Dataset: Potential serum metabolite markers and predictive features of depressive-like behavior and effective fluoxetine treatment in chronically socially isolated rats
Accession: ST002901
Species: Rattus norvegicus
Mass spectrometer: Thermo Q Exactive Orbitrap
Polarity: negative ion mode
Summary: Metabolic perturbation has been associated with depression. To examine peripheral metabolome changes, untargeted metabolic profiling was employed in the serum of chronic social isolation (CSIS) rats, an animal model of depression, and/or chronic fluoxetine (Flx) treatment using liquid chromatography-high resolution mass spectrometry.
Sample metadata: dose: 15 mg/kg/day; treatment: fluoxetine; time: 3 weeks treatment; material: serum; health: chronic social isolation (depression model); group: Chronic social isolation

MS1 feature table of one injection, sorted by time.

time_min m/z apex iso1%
21.73 94.0054 1.1e4 -
21.73 118.0061 7.7e3 -
21.79 101.0254 1.4e5 -
21.79 89.0472 5.7e4 -
21.79 221.0127 1.2e4 -
21.84 116.9084 2.4e5 -
21.84 112.9838 1.5e4 -
21.90 89.0345 3.0e4 -
21.95 75.0090 3.6e5 -
21.95 101.0254 1.5e5 -
21.95 197.9638 3.7e4 -
21.95 77.0156 1.7e4 -
21.95 129.9375 1.2e4 -
22.01 129.0206 2.2e4 -
22.06 160.8430 4.8e5 -
22.06 118.9054 2.4e5 -
22.06 215.0105 8.9e3 -
22.12 91.0293 1.9e5 -
22.12 129.0319 1.3e4 -
22.12 180.0604 7.5e3 -
22.17 120.9025 7.3e4 -
22.17 337.0129 1.0e4 -
22.23 89.0471 5.6e4 -
22.23 112.9910 1.7e4 -
22.23 89.0077 1.3e4 -
22.23 245.8746 9.0e3 -
22.23 153.9009 7.5e3 -
22.28 129.0573 3.0e5 -
22.34 190.9503 2.0e4 -
22.34 196.9223 9.9e3 -
22.34 148.9399 9.3e3 -
22.39 192.9294 1.6e5 -
22.39 115.0413 9.4e4 7
22.39 146.9245 7.3e4 -
22.39 194.9248 5.8e4 -
22.39 90.9340 3.9e4 -
22.45 260.9160 8.3e3 -
22.50 148.9198 2.8e4 -
22.50 102.9345 1.1e4 -
22.56 89.0344 4.2e4 -
22.56 89.0159 3.7e4 -
22.56 77.0156 1.4e4 -
22.56 199.0269 9.1e3 -
22.56 258.9368 8.5e3 -
22.61 116.9085 2.5e5 -
22.67 91.0293 1.9e5 -
22.67 89.0474 6.2e4 -
22.67 89.0014 4.2e4 -
22.67 112.9829 1.6e4 -
22.67 207.9317 1.0e4 -
22.67 169.0879 1.0e4 -
22.72 101.0254 1.5e5 -
22.72 198.0237 6.5e4 -
22.72 178.9784 1.6e4 -
22.72 269.0254 1.0e4 -
22.72 171.0672 1.0e4 -
22.78 75.0089 3.5e5 -
22.78 129.0206 2.1e4 -
22.78 193.9272 8.7e3 -
22.78 129.0400 7.8e3 -
22.83 89.0027 5.7e4 -
22.94 302.9420 1.3e4 -
22.94 394.8905 1.1e4 -
22.94 216.8773 1.0e4 -
22.94 186.9546 9.4e3 -
22.94 218.8916 7.3e3 -
23.00 336.8587 7.0e4 8
23.00 258.9157 6.0e4 -
23.00 172.8686 5.9e4 -
23.00 204.9446 5.5e4 -
23.00 180.9005 5.4e4 -
23.00 197.8904 5.4e4 -
23.00 144.9444 4.9e4 -
23.00 214.8806 3.4e4 -
23.00 89.0345 3.3e4 -
23.00 207.9191 2.9e4 -
23.00 256.9367 2.4e4 -
23.00 240.9111 1.9e4 -
23.00 176.9258 1.7e4 -
23.00 160.9553 1.7e4 -
23.00 320.8861 1.6e4 -
23.00 332.9000 1.4e4 -
23.00 125.8744 1.4e4 -
23.00 210.8679 1.3e4 -
23.00 300.9627 1.3e4 -
23.00 193.8777 1.3e4 -
23.00 106.9448 1.2e4 -
23.00 402.8667 1.2e4 -
23.00 408.8227 9.1e3 -
23.00 308.8635 8.1e3 -
23.00 472.8334 7.7e3 -
23.00 248.8871 7.6e3 -
23.00 326.8297 7.4e3 -
23.00 268.9519 7.4e3 -
23.00 144.0409 7.3e3 -
23.05 126.8823 1.3e5 -
23.05 144.9604 1.2e5 4
23.05 123.9477 4.8e4 -
23.05 136.9109 2.0e4 -
23.05 386.8411 1.9e4 -
